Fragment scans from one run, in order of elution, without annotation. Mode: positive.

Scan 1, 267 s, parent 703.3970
n	m/e	intensity
1	376.1841	100
2	263.1060	71
3	215.1366	44
4	229.1220	36
5	120.0856	31
6	235.1112	21
7	84.0867	20
8	377.1846	19
9	264.1053	17
10	265.1188	14
11	86.1006	12
12	342.1967	12
13	432.2379	11
14	489.2639	11
15	537.2177	11
16	157.1025	11
17	544.6191	11
18	326.1440	11
19	330.1620	11
20	444.4243	11
21	265.1880	10
22	233.1292	10
23	670.8498	10
24	550.7374	10
25	189.1377	10
26	136.0795	10
27	535.3617	10
28	593.8391	10

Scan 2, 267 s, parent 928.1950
n	m/e	intensity
1	928.1985	100
2	782.4158	96
3	800.4469	84
4	687.3438	74
5	486.2744	47
6	373.1904	35
7	783.4277	27
8	559.3433	26
9	446.2608	25
10	926.4361	25
11	917.9691	24
12	622.0299	23
13	921.1898	22
14	856.6789	22
15	913.5113	22
16	765.1771	21
17	801.4445	20
18	925.4969	20
19	745.4202	20
20	654.0228	18
21	173.1330	18
22	899.4044	18
23	843.3768	17
24	208.1143	17
25	543.2806	17
26	772.2625	16
27	924.5573	16
28	497.7592	16

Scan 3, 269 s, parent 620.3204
n	m/e	intensity
1	207.1122	100
2	235.1101	73
3	564.3121	41
4	620.3251	29
5	236.1091	25
6	208.1184	24
7	334.1735	18
8	397.2076	14
9	120.0834	13
10	229.1531	12
11	329.1458	12
12	214.1198	11
13	229.1178	11
14	288.2041	10
15	565.3186	10
16	546.2498	10
17	503.2791	10
18	417.2463	9
19	289.2060	9
20	129.1084	9
21	230.0759	9
22	207.1537	9
23	219.1437	8
24	84.0907	8
25	593.4960	8
26	143.0824	7
27	608.5603	7
28	448.2102	7

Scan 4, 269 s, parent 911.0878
n	m/e	intensity
1	911.0831	100
2	901.7668	21
3	905.0724	16
4	215.1373	15
5	901.4231	14
6	904.7740	13
7	907.4801	12
8	188.1513	12
9	850.0781	11
10	906.7507	11
11	849.7358	11
12	824.6998	11
13	908.0359	11
14	732.3898	10
15	802.4302	10
16	908.4811	10
17	282.9615	9
18	744.1821	9
19	791.0569	9
20	909.5014	9
21	745.2813	9
22	216.1376	9
23	460.2198	9
24	750.7866	8
25	889.8157	8
26	664.3317	8
27	740.4243	8
28	707.9385	8

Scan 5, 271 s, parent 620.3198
n	m/e	intensity
1	207.1143	100
2	235.1101	61
3	564.3181	59
4	120.0850	37
5	417.2473	23
6	565.3375	23
7	503.2640	23
8	334.1778	23
9	564.2502	21
10	236.1213	21
11	593.8016	20
12	611.3205	19
13	315.1584	19
14	302.1590	19
15	605.1516	18
16	183.1497	18
17	563.2435	18
18	144.0827	17
19	429.1997	17
20	617.1212	17
21	620.3199	17
22	157.0620	17
23	454.2042	17
24	162.0490	16
25	466.2453	16
26	615.3401	16
27	500.2988	16
28	607.9506	16

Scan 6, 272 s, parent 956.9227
n	m/e	intensity
1	956.9252	100
2	952.4686	11
3	952.6821	9
4	937.4893	8
5	806.3898	8
6	928.4286	7
7	954.4647	7
8	864.8827	7
9	438.2670	7
10	254.1266	7
11	953.9910	7
12	778.4359	7
13	772.7273	6
14	201.1203	6
15	839.8030	6
16	812.7980	6
17	692.4021	6
18	537.3110	6
19	571.8112	6
20	954.9691	5
21	765.7168	5
22	903.4536	5
23	927.9484	5
24	601.3311	5
25	679.8334	5
26	390.1770	5
27	815.4244	5
28	862.1522	5

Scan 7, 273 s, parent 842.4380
n	m/e	intensity
1	842.4346	100
2	120.0797	26
3	276.1320	20
4	279.1633	19
5	716.6124	16
6	840.4033	15
7	703.8582	15
8	616.0032	14
9	801.3870	13
10	691.3164	12
11	615.8203	11
12	766.9385	11
13	667.0986	11
14	829.3103	11
15	695.8072	10
16	835.4246	10
17	757.4162	10
18	268.1424	10
19	727.3651	10
20	719.0737	10
21	678.9288	9
22	622.2854	9
23	834.4478	9
24	609.8616	9
25	389.2387	9
26	353.6619	9
27	129.1054	9
28	680.8599	9

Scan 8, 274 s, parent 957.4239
n	m/e	intensity
1	957.4230	100
2	441.2956	10
3	939.3821	9
4	938.9173	9
5	945.8514	8
6	907.8357	8
7	937.4410	8
8	861.0111	8
9	598.1760	8
10	763.4048	8
11	885.5934	8
12	933.4543	8
13	953.8350	8
14	731.4060	8
15	954.5894	8
16	742.5242	7
17	954.4894	7
18	780.3521	7
19	778.1756	7
20	355.2361	7
21	402.2379	6
22	781.9446	6
23	953.5110	6
24	855.6706	6
25	801.8810	6
26	955.5081	6
27	782.7374	6
28	848.6743	6

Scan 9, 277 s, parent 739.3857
n	m/e	intensity
1	333.1219	100
2	734.3482	80
3	246.0906	79
4	480.1890	79
5	564.3182	76
6	722.5467	70
7	536.2609	67
8	159.0912	67
9	104.0550	57
10	247.0973	57
11	448.2184	56
12	453.1992	54
13	580.7856	51
14	508.5695	48
15	476.2124	48
16	579.6793	45
17	512.8654	44
18	677.3389	43
19	86.1016	42
20	673.3489	42
21	719.5984	42
22	723.3431	42
23	201.0892	41
24	691.6525	41
25	737.8650	40
26	733.4119	40
27	118.0859	40
28	602.8195	39

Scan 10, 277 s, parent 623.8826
n	m/e	intensity
1	622.0315	100
2	187.1427	14
3	120.0821	10
4	571.3465	6
5	607.8017	6
6	575.8447	6
7	562.0800	6
8	454.7270	5
9	596.0917	5
10	135.0148	5
11	183.0926	5
12	275.0186	5
13	504.0111	5
14	268.1570	5
15	458.2244	5
16	557.9797	5
17	621.5767	5
18	230.1513	5
19	615.1141	5
20	401.2440	5
21	523.8392	5
22	247.1057	4
23	514.7091	4
24	593.2671	4
25	242.1159	4
26	395.7155	4
27	399.2092	4
28	580.8612	4

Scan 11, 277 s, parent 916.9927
n	m/e	intensity
1	915.4234	100
2	781.7178	97
3	876.9615	97
4	916.9887	96
5	793.3619	85
6	821.2377	85
7	896.4111	85
8	129.1044	82
9	201.1290	82
10	872.3784	82
11	739.3887	81
12	885.6717	81
13	512.3466	80
14	576.7870	80
15	823.4389	79
16	300.1876	77
17	687.0193	74
18	738.3679	73
19	839.0007	72
20	431.2749	69
21	596.3300	69
22	421.2446	68
23	805.6798	66
24	882.8359	66
25	914.8251	66
26	373.1544	64
27	853.3057	64
28	451.1852	63

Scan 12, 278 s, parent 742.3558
n	m/e	intensity
1	742.3621	100
2	333.1189	30
3	512.3102	29
4	246.0949	26
5	722.5526	25
6	294.1781	23
7	578.7503	23
8	722.7668	21
9	734.3517	21
10	719.1318	20
11	722.9356	20
12	734.2562	19
13	152.1547	18
14	219.1354	18
15	235.1020	18
16	229.1528	17
17	540.1998	17
18	723.7585	17
19	72.0845	17
20	369.2294	17
21	738.3984	17
22	700.1819	17
23	739.9614	17
24	475.6645	16
25	679.1707	16
26	690.7485	16
27	444.1642	16
28	559.2812	16

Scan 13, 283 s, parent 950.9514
n	m/e	intensity
1	950.9489	100
2	862.4042	9
3	862.8895	8
4	949.0020	7
5	363.1385	7
6	748.9419	7
7	928.1729	6
8	355.2507	6
9	921.9673	6
10	563.2362	5
11	831.4383	5
12	802.3951	5
13	845.7224	5
14	154.0896	5
15	918.1993	5
16	836.7511	4
17	862.9418	4
18	947.5836	4
19	429.2337	4
20	861.7984	4
21	939.5278	4
22	701.1465	4
23	435.1701	4
24	497.2234	4
25	708.3537	4
26	332.1524	4
27	157.1319	4
28	448.2188	4

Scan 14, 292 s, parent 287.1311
n	m/e	intensity
1	166.0788	100
2	165.0707	52
3	201.0471	39
4	203.0445	11
5	167.0828	5
6	202.0514	4

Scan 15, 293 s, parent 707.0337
n	m/e	intensity
1	229.1555	100
2	246.0914	24
3	345.1637	18
4	218.0941	17
5	373.1832	14
6	120.0849	12
7	230.1582	11
8	300.1870	11
9	302.1513	10
10	345.1999	10
11	169.0962	9
12	136.0827	6
13	621.3247	6
14	346.1559	6
15	170.0937	5
16	698.9251	5
17	657.3431	5
18	203.0631	5
19	219.0779	4
20	231.1218	4
21	692.6960	4
22	630.9798	4
23	490.9139	4
24	658.3326	4
25	694.8702	4
26	696.7167	4
27	193.0962	4
28	374.1936	4

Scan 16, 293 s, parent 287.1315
n	m/e	intensity
1	165.0721	100
2	166.0795	77
3	201.0503	34
4	202.0520	12
5	203.0434	7
6	167.0824	5
7	190.1709	4
8	183.0835	4
9	164.0649	4
10	173.0315	4
11	180.0314	3
12	123.0340	3
13	97.0173	3
14	135.0844	3
15	165.1039	3

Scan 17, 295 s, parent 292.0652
n	m/e	intensity
1	158.9778	100
2	160.9751	53
3	129.0716	12
4	159.9807	8
5	128.0652	6
6	123.0016	5

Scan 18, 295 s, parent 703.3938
n	m/e	intensity
1	229.1549	100
2	184.0721	14
3	373.1876	14
4	573.3267	12
5	243.1328	10
6	345.1526	10
7	505.2890	9
8	246.1011	8
9	182.0843	8
10	213.1573	8
11	374.2257	8
12	626.3409	8
13	110.0769	8
14	526.2976	8
15	571.0113	7
16	567.3542	7
17	575.3746	7
18	528.9529	7
19	136.0767	7
20	410.2504	6
21	265.1181	6
22	101.0755	6
23	223.1574	6
24	609.9257	6
25	697.9972	6
26	187.1053	6
27	343.2079	6
28	386.2023	6

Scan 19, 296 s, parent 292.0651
n	m/e	intensity
1	158.9778	100
2	160.9751	53
3	129.0723	13
4	159.9818	8
5	128.0642	8
6	123.0022	8

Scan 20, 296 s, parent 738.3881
n	m/e	intensity
1	738.3906	100
2	229.1568	16
3	275.0419	11
4	345.1609	7
5	201.1244	7
6	436.7676	6
7	136.0772	6
8	663.0305	6
9	654.3674	6
10	736.0056	6
11	642.3557	6
12	538.8043	5
13	346.1585	5
14	708.6858	5
15	426.2222	5
16	675.3640	5
17	246.1045	5
18	667.5948	5
19	300.1883	5
20	578.3401	5
21	681.3083	5
22	214.1190	5
23	120.0712	5
24	631.6730	5
25	158.1371	4
26	186.1254	4
27	699.8736	4
28	189.0911	4

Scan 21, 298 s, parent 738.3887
n	m/e	intensity
1	738.3928	100
2	229.1574	50
3	712.1611	12
4	663.9926	9
5	736.1335	9
6	201.1248	9
7	292.0663	9
8	640.0037	9
9	580.8326	9
10	141.1029	9
11	654.8313	8
12	251.1031	8
13	230.1544	8
14	642.7455	8
15	543.5491	8
16	314.0319	8
17	610.8953	8
18	635.9344	8
19	129.1040	8
20	587.3215	8
21	260.1526	7
22	407.2448	7
23	676.8754	7
24	118.0853	7
25	443.2075	7
26	735.9128	7
27	538.9713	7
28	132.0783	7

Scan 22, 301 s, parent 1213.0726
n	m/e	intensity
1	275.0396	100
2	277.0357	25
3	922.0176	16
4	279.0341	13
5	1210.6545	10
6	278.0374	10
7	140.0679	9
8	294.0648	9
9	1112.6713	7
10	401.1744	7
11	1081.7235	7
12	203.0458	7
13	940.9642	6
14	975.4786	6
15	1123.5308	6
16	186.0793	6
17	1210.1016	6
18	1181.0952	6
19	296.0732	5
20	284.1193	5
21	936.8461	5
22	440.2854	5
23	605.3019	5
24	1178.9611	5
25	276.0518	5
26	1078.6302	5
27	901.1803	5
28	160.9715	4

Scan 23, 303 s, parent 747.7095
n	m/e	intensity
1	747.7075	100
2	246.0893	47
3	742.0350	32
4	741.7032	29
5	333.1213	22
6	742.3582	15
7	736.0248	15
8	435.1652	13
9	703.3727	13
10	201.0679	10
11	579.2617	9
12	462.1804	9
13	663.5500	8
14	660.3613	8
15	400.1952	7
16	704.3673	7
17	541.7347	7
18	275.0402	7
19	331.1457	7
20	736.3546	7
21	218.0980	7
22	277.0318	7
23	166.0841	7
24	660.6848	7
25	589.2654	6
26	605.5386	6
27	434.1831	6
28	603.5232	6

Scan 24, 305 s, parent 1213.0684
n	m/e	intensity
1	275.0370	100
2	277.0367	57
3	922.0110	39
4	276.0393	23
5	294.0625	10
6	278.0391	9
7	191.9139	5
8	923.0049	5
9	129.0761	5
10	275.0862	5
11	158.9761	4
12	512.0107	4
13	160.9837	4
14	187.1558	4
15	579.8293	4
16	895.7310	4
17	205.0905	4
18	619.8305	4
19	292.0615	4
20	1006.7078	3
21	181.0808	3
22	791.3077	3
23	295.1107	3

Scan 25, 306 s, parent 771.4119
n	m/e	intensity
1	771.4090	100
2	769.8753	8
3	275.0347	7
4	548.3140	5
5	769.1181	5
6	524.2493	5
7	622.1859	4
8	201.1270	4
9	292.0664	4
10	300.1395	4
11	687.0209	4
12	730.6346	4
13	508.6817	4
14	679.7634	3
15	769.6684	3
16	577.7092	3
17	629.5436	3
18	717.4344	3
19	765.3985	3
20	523.7745	3
21	760.0358	3
22	175.0320	3
23	505.7907	3
24	730.9803	3
25	198.0830	3
26	761.3750	3
27	330.1241	3
28	537.1548	3

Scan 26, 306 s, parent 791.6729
n	m/e	intensity
1	605.5460	100
2	606.5475	45
3	604.5339	18
4	766.6581	15
5	645.3614	10
6	203.1396	10
7	215.1413	10
8	603.5296	9
9	606.8101	7
10	695.4643	7
11	277.0383	7
12	731.1136	7
13	199.1832	7
14	785.5795	7
15	104.0570	7
16	780.3996	7
17	788.1183	7
18	86.0996	7
19	725.3874	7
20	217.1382	7
21	277.0196	7
22	295.1617	7
23	790.0641	6
24	570.8018	6
25	630.3038	6
26	526.3354	6
27	663.3840	6
28	200.9071	6

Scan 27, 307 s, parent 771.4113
n	m/e	intensity
1	771.4124	100
2	695.7213	5
3	689.7036	4
4	769.8883	4
5	753.1311	4
6	769.1195	4
7	619.8263	4
8	275.1430	4
9	765.0994	3
10	131.0860	3
11	756.7142	3
12	308.0827	3
13	666.9825	3
14	623.4718	3
15	769.8141	3
16	591.5384	3
17	262.9095	3
18	723.8344	3
19	264.2732	3
20	645.9056	3
21	270.1144	3
22	312.1916	3
23	673.8510	3
24	116.0492	3
25	501.1848	3
26	769.2010	3
27	209.0962	3
28	187.1465	3

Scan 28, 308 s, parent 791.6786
n	m/e	intensity
1	605.5474	100
2	606.5388	21
3	790.0969	16
4	604.5372	10
5	789.6459	9
6	482.8953	8
7	729.6248	8
8	788.9896	8
9	784.9135	8
10	430.2087	7
11	608.5444	7
12	233.1492	7
13	670.8847	7
14	214.1646	7
15	709.8949	7
16	185.1675	7
17	347.1797	7
18	528.8804	7
19	524.2982	7
20	607.2833	7
21	790.0296	7
22	664.0416	7
23	137.0339	7
24	789.7546	7
25	478.2780	7
26	787.3904	7
27	545.2222	6
28	596.0364	6

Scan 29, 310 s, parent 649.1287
n	m/e	intensity
1	275.0384	100
2	277.0345	43
3	276.0433	27
4	308.0836	11
5	306.0785	10
6	129.0685	10
7	158.9791	8
8	279.0337	8
9	136.0767	5
10	278.0420	5
11	129.1078	5
12	160.9723	5
13	621.7124	5
14	402.2362	5
15	127.0673	4
16	522.5914	4
17	295.2052	4
18	432.9684	4
19	311.1609	4
20	200.1318	4
21	128.0634	4
22	283.1489	4
23	197.1314	3
24	426.9401	3
25	360.1465	3
26	444.0494	3
27	257.0737	3
28	565.3442	3

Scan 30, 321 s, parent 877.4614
n	m/e	intensity
1	777.9150	100
2	778.4166	86
3	721.8774	63
4	721.3813	61
5	730.8922	54
6	793.4428	54
7	295.1646	53
8	495.2822	53
9	216.1001	51
10	630.3190	46
11	382.1982	45
12	201.1245	36
13	686.8651	32
14	848.4003	32
15	665.3782	32
16	630.8311	31
17	778.9175	31
18	777.3533	27
19	515.2319	24
20	678.2855	24
21	481.2756	24
22	779.4112	22
23	596.3677	20
24	296.1709	19
25	730.3803	18
26	182.0839	17
27	722.8701	17
28	496.2784	16

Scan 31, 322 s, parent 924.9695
n	m/e	intensity
1	922.0103	100
2	923.0113	23
3	253.1178	5
4	924.9774	5
5	777.9166	4
6	869.9534	3
7	787.4304	3

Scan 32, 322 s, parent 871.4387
n	m/e	intensity
1	869.4642	100
2	789.6933	73
3	813.4415	62
4	705.3876	52
5	831.9293	48
6	799.7186	47
7	473.7320	47
8	866.4178	45
9	869.7924	44
10	166.0902	44
11	866.1262	44
12	865.4802	39
13	804.7527	38
14	136.0604	35
15	701.7638	35
16	747.1556	35
17	801.5907	35
18	136.0853	35
19	704.3943	34
20	778.3786	34
21	295.1616	33
22	350.1051	33
23	504.2268	33
24	738.4001	33
25	602.3323	33
26	243.1094	32
27	667.8577	32
28	813.7755	32

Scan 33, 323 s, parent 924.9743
n	m/e	intensity
1	922.0089	100
2	923.0164	24
3	253.1169	20
4	924.9730	17
5	913.9791	6
6	912.9632	6
7	778.4149	6
8	864.4829	6
9	475.2174	5
10	453.2284	5
11	777.9165	5
12	816.4368	5
13	778.3683	5
14	913.4842	5
15	730.8729	4
16	816.9299	4
17	868.9706	4
18	779.4159	4
19	915.9615	4
20	869.9725	3
21	665.3854	3
22	630.8377	3
23	216.0987	3

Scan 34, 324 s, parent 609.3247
n	m/e	intensity
1	136.0778	100
2	253.1156	35
3	188.1024	28
4	216.0980	24
5	86.0996	21
6	515.2257	18
7	277.1529	16
8	473.2451	16
9	129.1059	13
10	602.5669	13
11	466.3015	13
12	354.2241	13
13	596.3669	13
14	412.2511	12
15	268.2013	11
16	605.2985	11
17	468.9551	10
18	523.0964	10
19	300.1394	10
20	487.2375	10
21	353.2080	10
22	415.6953	9
23	459.2527	9
24	501.1414	9
25	129.0688	9
26	521.2817	9
27	471.9547	9
28	299.1940	9

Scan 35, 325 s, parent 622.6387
n	m/e	intensity
1	188.1045	100
2	550.2766	77
3	615.9672	46
4	550.6179	44
5	189.1051	43
6	549.9350	41
7	143.0820	30
8	253.1211	27
9	615.6369	26
10	171.0830	24
11	479.9055	24
12	577.2823	24
13	595.6190	21
14	216.0986	20
15	616.3010	20
16	600.7977	18
17	601.3839	18
18	159.1224	17
19	577.6306	17
20	175.0350	17
21	587.3387	16
22	557.3004	16
23	159.0990	15
24	386.0793	15
25	199.1862	15
26	464.9794	15
27	584.8049	15
28	389.0119	15

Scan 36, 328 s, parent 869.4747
n	m/e	intensity
1	345.1937	100
2	373.1871	91
3	795.4089	72
4	260.1046	64
5	866.5043	56
6	866.7534	55
7	203.0850	49
8	863.7820	46
9	822.2609	46
10	752.4334	45
11	586.8318	44
12	665.5815	44
13	860.4359	43
14	618.2768	42
15	805.4678	41
16	428.2280	40
17	798.2020	40
18	860.2177	39
19	865.4171	39
20	749.0403	38
21	780.3817	38
22	860.8199	37
23	827.9462	35
24	754.8718	35
25	635.8817	34
26	831.2272	34
27	446.2851	33
28	297.1325	33

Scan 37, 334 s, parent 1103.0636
n	m/e	intensity
1	253.1179	100
2	1101.5635	59
3	136.0796	33
4	254.1227	33
5	231.1019	23
6	366.1967	19
7	1101.2979	16
8	1080.2985	15
9	454.2364	14
10	933.8185	14
11	281.1321	14
12	123.9425	14
13	1103.0701	13
14	1090.4559	13
15	566.3239	13
16	478.2680	13
17	736.4161	13
18	248.1281	12
19	1032.1675	12
20	842.4298	12
21	1079.0537	12
22	567.3195	11
23	931.7827	11
24	1098.1233	11
25	932.1347	10
26	932.7921	10
27	1080.0472	10
28	1101.4451	10

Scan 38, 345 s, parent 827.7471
n	m/e	intensity
1	136.0760	100
2	253.1163	69
3	809.8840	21
4	752.8393	21
5	667.2792	18
6	716.8085	16
7	752.3208	15
8	366.1994	14
9	797.7263	13
10	334.1742	13
11	520.2224	11
12	717.3250	11
13	279.1190	11
14	254.1249	10
15	201.1237	10
16	408.1775	10
17	583.3545	10
18	399.2537	10
19	776.4245	9
20	313.1943	9
21	364.1814	9
22	484.3080	9
23	668.2676	9
24	184.0755	8
25	499.2875	8
26	566.3130	8
27	744.8174	8
28	477.2685	8

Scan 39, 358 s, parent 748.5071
n	m/e	intensity
1	184.0740	100
2	437.1923	32
3	334.2943	30
4	605.5452	12
5	335.3028	10
6	746.6206	9
7	136.0783	9
8	579.3214	7
9	335.2170	6
10	155.1232	5
11	158.1197	5
12	437.2356	5
13	385.2626	5
14	415.2140	5
15	258.1460	4
16	121.1081	4
17	268.2631	4
18	254.0871	4
19	590.8154	4
20	628.3892	4
21	303.0721	4
22	298.2771	4
23	617.0834	4
24	141.0740	4
25	115.0881	4
26	265.2581	4
27	454.2113	4
28	484.3204	4

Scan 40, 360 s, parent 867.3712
n	m/e	intensity
1	453.1651	100
2	454.1669	38
3	455.1746	14
4	605.5507	6
5	313.2692	5
6	454.2138	5
7	665.8726	4
8	606.5509	3
9	830.1221	3
10	355.2094	3
11	604.5411	3
12	95.0874	3

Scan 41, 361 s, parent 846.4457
n	m/e	intensity
1	437.1930	100
2	415.2147	54
3	119.0870	24
4	416.2117	15
5	281.1365	14
6	184.0728	10
7	844.1304	9
8	282.1426	8
9	135.0817	7
10	843.3919	7
11	215.1460	6
12	609.3124	6
13	843.6039	6
14	220.1763	6
15	461.9151	5
16	159.0772	5
17	834.6245	5
18	419.1834	5
19	741.0319	5
20	807.9955	5
21	86.0971	5
22	524.7011	5
23	487.2404	5
24	805.1432	5
25	175.0775	5
26	159.0970	5
27	118.0793	4
28	147.0614	4

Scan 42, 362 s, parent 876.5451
n	m/e	intensity
1	462.3397	100
2	282.2813	77
3	444.3320	55
4	264.2685	45
5	437.1886	35
6	300.2882	22
7	463.3438	21
8	438.1978	13
9	324.9155	10
10	746.4079	9
11	135.0020	9
12	710.8249	9
13	603.5433	8
14	833.1854	8
15	624.3251	8
16	588.3028	8
17	386.2077	7
18	385.1715	7
19	391.1955	7
20	426.3470	7
21	528.9419	7
22	157.0843	7
23	118.9610	7
24	282.2191	7
25	131.1252	7
26	718.3838	7
27	265.2829	7
28	421.2350	7

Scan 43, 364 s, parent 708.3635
n	m/e	intensity
1	437.1943	100
2	438.1992	29
3	268.2282	25
4	184.0765	18
5	278.0414	17
6	275.0384	13
7	143.0832	13
8	270.1455	13
9	277.0326	11
10	415.2200	11
11	240.2352	10
12	219.1375	10
13	490.2490	10
14	196.0157	10
15	565.3547	9
16	462.7642	9
17	438.2863	8
18	602.9423	8
19	441.1731	8
20	129.1059	8
21	129.0708	8
22	173.1314	8
23	397.1213	8
24	270.2316	8
25	575.1651	8
26	689.0477	7
27	324.0754	7
28	402.1700	7

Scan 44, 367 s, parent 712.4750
n	m/e	intensity
1	280.2632	100
2	281.2643	15
3	298.2730	14
4	437.1863	6
5	250.2494	5
6	262.2498	4

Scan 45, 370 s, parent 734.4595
n	m/e	intensity
1	437.1934	100
2	184.0767	33
3	438.1993	22
4	339.2924	18
5	280.2661	14
6	439.2090	8
7	421.2474	8
8	648.8477	8
9	171.1142	8
10	556.1831	7
11	111.0757	7
12	587.3375	7
13	115.0899	7
14	516.5369	6
15	412.7061	6
16	129.1074	6
17	167.0782	6
18	269.1141	6
19	348.2135	6
20	258.0984	6
21	591.5708	5
22	245.0782	5
23	497.1975	5
24	248.2439	5
25	283.0171	5
26	376.2380	5
27	590.7974	5
28	284.2944	5

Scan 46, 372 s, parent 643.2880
n	m/e	intensity
1	283.0188	100
2	361.2755	28
3	265.0047	11
4	159.1178	10
5	579.7527	8
6	147.1181	8
7	481.2439	8
8	269.2177	7
9	135.1201	7
10	203.0513	7
11	132.0938	6
12	473.3615	6
13	107.0877	6
14	187.1112	6
15	398.7246	6
16	199.1575	6
17	546.6616	6
18	226.1187	5
19	385.2913	5
20	461.3288	5
21	523.8461	5
22	314.8750	5
23	480.2452	5
24	124.9378	5
25	499.2638	5
26	151.1472	5
27	186.1341	5
28	187.1526	5

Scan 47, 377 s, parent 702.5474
n	m/e	intensity
1	184.0735	100
2	339.2912	69
3	340.2960	25
4	364.2553	24
5	562.5204	19
6	217.1339	19
7	337.2742	17
8	184.1086	16
9	563.5377	15
10	313.2714	15
11	561.5048	13
12	121.1034	12
13	564.5478	11
14	592.3381	10
15	587.0229	10
16	338.2815	9
17	431.2089	9
18	621.3716	9
19	608.9618	9
20	484.7605	9
21	443.2376	9
22	489.2366	8
23	629.3584	8
24	646.2002	8
25	110.0726	8
26	136.0778	8
27	268.2608	8
28	197.1268	8

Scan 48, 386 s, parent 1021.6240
n	m/e	intensity
1	520.3401	100
2	184.0740	48
3	524.2719	35
4	521.3454	33
5	361.2756	19
6	502.2846	14
7	164.0180	14
8	545.3423	11
9	544.3391	11
10	520.4094	10
11	525.2712	8
12	340.2958	8
13	362.2780	7
14	542.3155	7
15	851.9799	7
16	483.2436	7
17	701.4847	7
18	529.1701	6
19	104.1108	6
20	386.2747	5
21	522.3433	5
22	473.2210	5
23	905.3036	5
24	183.1543	5
25	521.4128	5
26	1006.6631	5
27	234.1397	5
28	317.2017	5

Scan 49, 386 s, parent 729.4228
n	m/e	intensity
1	339.2891	100
2	589.5491	33
3	337.2748	24
4	587.5415	23
5	340.2912	22
6	392.2924	21
7	591.5648	16
8	184.0734	16
9	227.1768	15
10	390.2758	13
11	338.2788	12
12	497.1958	9
13	727.4006	9
14	383.2634	9
15	726.3329	8
16	270.1833	7
17	419.2475	7
18	245.2346	7
19	481.2414	7
20	588.6642	7
21	586.5335	6
22	542.3086	6
23	199.1958	6
24	384.2607	6
25	363.2923	6
26	585.5338	6
27	568.9711	6
28	454.3359	6

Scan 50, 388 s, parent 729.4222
n	m/e	intensity
1	339.2874	100
2	589.5523	19
3	227.1760	19
4	340.2899	17
5	591.5684	15
6	393.2875	15
7	392.2929	14
8	184.0748	14
9	482.3314	14
10	363.2856	12
11	337.2746	12
12	587.5464	12
13	199.1779	8
14	369.2490	8
15	390.2742	7
16	233.1504	6
17	391.2821	6
18	355.2641	6
19	383.2628	6
20	497.2139	6
21	165.1649	5
22	314.2830	5
23	549.1796	5
24	729.4197	5
25	466.3210	5
26	668.0857	5
27	462.2925	5
28	653.7029	5

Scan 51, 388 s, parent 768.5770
n	m/e	intensity
1	184.0752	100
2	627.5339	30
3	768.5776	12
4	625.5312	9
5	341.3024	7
6	351.1823	7
7	628.5298	6
8	203.1785	6
9	239.1725	5
10	766.5338	4
11	629.5443	4
12	717.8480	4
13	541.7266	4
14	709.5189	4
15	444.6879	4
16	185.0813	4
17	578.5208	4
18	233.2300	4
19	123.1231	4
20	710.5266	4
21	759.8764	4
22	214.1536	3
23	362.2726	3
24	603.6885	3
25	169.1333	3
26	187.1461	3
27	656.3463	3
28	729.3950	3

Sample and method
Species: Homo sapiens
Acquired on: maXis
Clinical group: cystic fibrosis
Material: sputum
Extract: ethyl acetate and methanol
Method: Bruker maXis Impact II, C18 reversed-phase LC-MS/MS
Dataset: Longitudinal CF Sputum Samples
